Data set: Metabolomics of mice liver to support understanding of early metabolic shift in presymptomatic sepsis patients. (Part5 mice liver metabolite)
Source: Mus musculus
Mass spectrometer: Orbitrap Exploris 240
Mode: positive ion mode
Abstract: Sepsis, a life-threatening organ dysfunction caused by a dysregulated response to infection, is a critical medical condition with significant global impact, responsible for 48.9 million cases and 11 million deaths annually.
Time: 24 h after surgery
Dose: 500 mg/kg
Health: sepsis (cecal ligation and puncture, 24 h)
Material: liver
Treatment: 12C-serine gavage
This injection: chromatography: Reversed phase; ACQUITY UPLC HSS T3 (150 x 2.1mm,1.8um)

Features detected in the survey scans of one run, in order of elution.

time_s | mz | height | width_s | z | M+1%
850 | 440.869 | 6.6e4 | 16 | - | -
851 | 257.248 | 7.1e4 | 24 | - | -
851 | 804.489 | 6.4e4 | 16 | - | -
851 | 633.280 | 7.5e4 | 38 | - | -
851 | 524.416 | 7.2e4 | 7 | - | -
851 | 244.227 | 6.5e4 | 11 | - | -
851 | 190.988 | 5.8e4 | 14 | - | -
851 | 123.055 | 5.7e4 | 7 | - | -
852 | 649.303 | 3.3e5 | 43 | - | -
852 | 272.258 | 8.6e4 | 76 | - | -
852 | 106.086 | 7.3e4 | 17 | - | -
852 | 127.112 | 6.7e4 | 18 | - | -
852 | 237.221 | 5.8e4 | 7 | - | -
852 | 207.174 | 5.5e4 | 7 | - | -
853 | 507.793 | 6.5e5 | 3 | - | -
853 | 294.920 | 6.0e5 | 3 | - | -
853 | 521.773 | 6.0e5 | 3 | - | -
853 | 609.380 | 1.1e5 | 22 | - | -
853 | 148.977 | 9.8e4 | 7 | - | -
853 | 109.065 | 7.4e4 | 21 | - | -
853 | 114.055 | 6.9e4 | 14 | - | -
853 | 549.455 | 6.8e4 | 11 | - | -
853 | 199.133 | 6.3e4 | 7 | - | -
853 | 297.242 | 5.9e4 | 8 | - | -
853 | 233.175 | 5.6e4 | 6 | - | -
853 | 230.183 | 7.6e4 | 48 | - | -
853 | 153.127 | 6.9e4 | 5 | - | -
853 | 218.211 | 6.0e4 | 7 | - | -
854 | 528.768 | 5.7e4 | 11 | - | -
855 | 632.277 | 2.6e5 | 49 | - | -
855 | 554.410 | 9.2e4 | 26 | - | -
855 | 319.284 | 7.0e4 | 7 | - | -
855 | 313.310 | 6.4e4 | 15 | - | -
855 | 158.118 | 5.8e4 | 14 | - | -
855 | 87.086 | 8.3e4 | 12 | - | -
855 | 143.070 | 7.5e4 | 5 | - | -
855 | 267.231 | 5.6e4 | 5 | - | -
855 | 446.801 | 5.4e4 | 7 | - | -
856 | 670.233 | 2.7e5 | 44 | - | -
856 | 573.358 | 7.9e4 | 19 | - | -
